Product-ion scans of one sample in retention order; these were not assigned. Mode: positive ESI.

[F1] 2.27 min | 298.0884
peaks:
  97.028: 17
  103.955: 19
  119.033: 16
  136.063: 100
  137.059: 19
  167.919: 19
  182.905: 24
  195.961: 19
  206.879: 17
  221.925: 24
  222.946: 19
  230.938: 16
  245.876: 21
  278.902: 17

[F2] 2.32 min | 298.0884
peaks:
  101.950: 14
  132.081: 14
  136.062: 100
  137.064: 32
  161.099: 16
  169.932: 14
  190.047: 15
  197.975: 18
  200.962: 15
  203.913: 16
  252.902: 16
  260.894: 15
  261.911: 17
  277.907: 16

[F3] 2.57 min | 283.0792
peaks:
  112.051: 15
  112.085: 11
  128.991: 10
  136.063: 100
  137.067: 17
  138.069: 12
  140.125: 10
  151.071: 11
  161.954: 11
  212.908: 12
  250.961: 10
  252.913: 9
  260.878: 11
  260.984: 9

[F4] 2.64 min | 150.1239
peaks:
  92.053: 9
  104.051: 8
  106.964: 10
  116.936: 13
  118.846: 8
  119.072: 8
  120.081: 22
  134.097: 61
  135.105: 100
  135.914: 8
  136.108: 32
  136.909: 8
  136.972: 9
  150.126: 16

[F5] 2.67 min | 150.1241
peaks:
  94.061: 9
  94.943: 5
  99.004: 6
  106.007: 11
  106.066: 8
  118.069: 10
  120.081: 38
  134.097: 63
  135.106: 100
  136.110: 25

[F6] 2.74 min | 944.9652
peaks:
  134.027: 45
  585.820: 94
  618.779: 100
  697.659: 69
  768.335: 78
  800.077: 41
  804.609: 45
  804.846: 98
  824.631: 59
  833.197: 63
  833.622: 33

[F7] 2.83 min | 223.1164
peaks:
  84.964: 20
  91.057: 21
  95.974: 26
  101.951: 31
  103.054: 22
  111.009: 20
  112.112: 21
  120.953: 19
  134.941: 18
  140.061: 19
  143.938: 20
  144.080: 100
  170.968: 18
  210.949: 19

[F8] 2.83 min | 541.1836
peaks:
  129.100: 39
  144.065: 20
  147.060: 22
  170.043: 22
  182.102: 22
  268.074: 100
  270.075: 41
  295.114: 25
  334.859: 20
  340.082: 20
  378.153: 20
  421.667: 20
  426.836: 23
  442.482: 20

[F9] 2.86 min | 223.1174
peaks:
  96.938: 15
  101.950: 14
  103.050: 14
  115.058: 12
  117.072: 42
  117.935: 19
  131.053: 15
  143.076: 21
  144.081: 100
  145.067: 15
  145.076: 14
  158.090: 13
  190.998: 12
  211.907: 12

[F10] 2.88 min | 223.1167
peaks:
  97.971: 18
  115.056: 21
  117.068: 16
  120.060: 9
  127.053: 10
  140.924: 9
  143.075: 49
  144.053: 11
  144.081: 100
  145.084: 18
  148.111: 9
  155.061: 14
  174.994: 10
  180.948: 9

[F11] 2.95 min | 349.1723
peaks:
  111.047: 84
  126.065: 77
  129.072: 81
  136.079: 85
  147.076: 86
  155.079: 77
  156.072: 78
  178.960: 82
  179.072: 84
  254.159: 89
  270.918: 93
  291.903: 81
  294.183: 84
  313.150: 100

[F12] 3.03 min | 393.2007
peaks:
  127.085: 42
  129.101: 100
  164.918: 37
  229.145: 37
  238.143: 42
  245.121: 39
  264.076: 39
  292.138: 42
  309.190: 47
  316.196: 39
  331.133: 51
  335.416: 43
  362.418: 37
  385.854: 38

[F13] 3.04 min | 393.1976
peaks:
  95.067: 53
  102.058: 51
  129.108: 100
  130.066: 55
  185.092: 59
  233.069: 54
  254.888: 61
  257.060: 53
  263.084: 53
  271.088: 51
  271.894: 51
  307.149: 51
  321.105: 55
  361.709: 59

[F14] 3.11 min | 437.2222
peaks:
  110.071: 68
  113.111: 73
  132.087: 100
  171.111: 68
  195.029: 78
  223.095: 82
  239.013: 79
  274.118: 72
  297.009: 89
  319.162: 80
  320.999: 82
  351.201: 78
  422.669: 84
  423.214: 76

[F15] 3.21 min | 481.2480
peaks:
  129.098: 95
  142.087: 89
  157.111: 96
  199.113: 77
  214.092: 93
  233.149: 84
  292.179: 88
  335.121: 80
  347.163: 85
  377.024: 84
  417.510: 85
  440.271: 93
  454.744: 100
  479.173: 92

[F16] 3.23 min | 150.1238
peaks:
  94.069: 6
  95.071: 5
  105.947: 5
  108.082: 5
  115.052: 5
  117.059: 7
  118.060: 6
  120.079: 21
  121.090: 5
  134.097: 47
  134.939: 5
  135.104: 100
  136.108: 7
  150.127: 26

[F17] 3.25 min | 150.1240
peaks:
  91.059: 5
  102.045: 4
  106.062: 4
  107.072: 8
  116.930: 5
  119.072: 5
  120.081: 7
  133.986: 3
  134.097: 67
  135.104: 100
  136.107: 6
  138.092: 7
  139.069: 6

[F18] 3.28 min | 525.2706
peaks:
  120.085: 88
  127.052: 82
  132.088: 87
  155.124: 89
  159.072: 88
  251.179: 87
  257.163: 92
  320.162: 93
  360.190: 85
  375.831: 87
  376.865: 100
  401.239: 93
  410.831: 81
  452.167: 85

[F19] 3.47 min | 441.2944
peaks:
  116.071: 42
  157.111: 4
  157.170: 6
  184.116: 5
  185.166: 100
  186.171: 9
  199.179: 11
  213.160: 60
  214.165: 6
  229.155: 18
  230.158: 9
  241.160: 7
  245.194: 5
  291.047: 4

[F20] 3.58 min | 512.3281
peaks:
  116.071: 37
  143.121: 16
  171.115: 100
  172.118: 13
  199.182: 11
  211.184: 7
  213.164: 8
  229.158: 21
  239.174: 12
  284.197: 61
  285.200: 9
  286.197: 8
  416.343: 7
  437.914: 7

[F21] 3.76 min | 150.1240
peaks:
  93.054: 4
  93.076: 6
  106.065: 10
  107.075: 8
  116.934: 5
  117.074: 5
  119.070: 7
  120.080: 30
  121.085: 4
  132.081: 4
  133.903: 5
  134.097: 51
  135.105: 100
  136.109: 18

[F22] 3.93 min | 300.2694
peaks:
  121.067: 20
  140.145: 100
  169.084: 17
  184.057: 17
  202.011: 20
  208.172: 20
  208.928: 18
  209.161: 17
  225.116: 20
  231.087: 17
  235.171: 33
  255.108: 17
  263.169: 19
  263.731: 19

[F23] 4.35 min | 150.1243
peaks:
  90.900: 4
  93.066: 4
  106.063: 6
  107.076: 5
  115.058: 4
  116.932: 4
  119.059: 5
  120.080: 11
  121.079: 4
  134.098: 52
  135.105: 100
  135.833: 5
  136.108: 17
  148.125: 4

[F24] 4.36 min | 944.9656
peaks:
  209.075: 76
  287.044: 75
  300.114: 84
  335.143: 100
  335.183: 78
  349.160: 83
  369.174: 89
  440.245: 87
  473.292: 71
  776.704: 79
  785.871: 86
  795.311: 90
  807.700: 70
  944.975: 71

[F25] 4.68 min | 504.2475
peaks:
  123.086: 78
  129.102: 82
  144.013: 81
  161.089: 86
  183.172: 81
  217.158: 76
  240.104: 76
  241.083: 73
  337.256: 93
  363.287: 77
  377.194: 84
  462.240: 76
  486.242: 100
  486.264: 74

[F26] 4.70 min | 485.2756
peaks:
  209.140: 7
  319.249: 8
  337.256: 15
  338.254: 12
  340.254: 7
  412.285: 100
  413.286: 46
  414.287: 7
  430.298: 46
  431.299: 18
  456.261: 6
  466.320: 13
  470.280: 9
  474.252: 8

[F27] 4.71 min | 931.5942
peaks:
  278.189: 8
  337.255: 11
  373.196: 9
  412.284: 52
  413.283: 15
  415.288: 8
  430.297: 98
  431.299: 14
  448.304: 79
  449.304: 26
  450.307: 17
  466.317: 100
  466.391: 11
  467.319: 14

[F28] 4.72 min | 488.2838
peaks:
  155.064: 26
  161.130: 23
  181.083: 24
  194.046: 24
  260.133: 22
  294.217: 25
  294.852: 22
  299.911: 26
  319.255: 30
  328.935: 22
  333.215: 23
  395.258: 24
  413.264: 100
  470.289: 59

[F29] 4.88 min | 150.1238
peaks:
  69.047: 3
  94.063: 3
  106.065: 6
  107.074: 3
  108.081: 3
  119.074: 4
  120.081: 21
  121.086: 5
  134.097: 51
  135.105: 100
  136.109: 21
  137.114: 3
  148.116: 3
  150.128: 19

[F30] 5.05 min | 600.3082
peaks:
  104.106: 42
  107.966: 22
  123.044: 18
  158.072: 20
  171.119: 20
  179.072: 20
  183.175: 21
  184.075: 100
  185.076: 19
  195.104: 19
  220.197: 24
  244.185: 22
  383.158: 19
  582.346: 23

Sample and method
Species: Acropora yongei
MS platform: maXis
Sample: material: coral tissue extract; extract: 70% methanol; method: C18 UPLC, positive ESI, maXis Q-TOF
Data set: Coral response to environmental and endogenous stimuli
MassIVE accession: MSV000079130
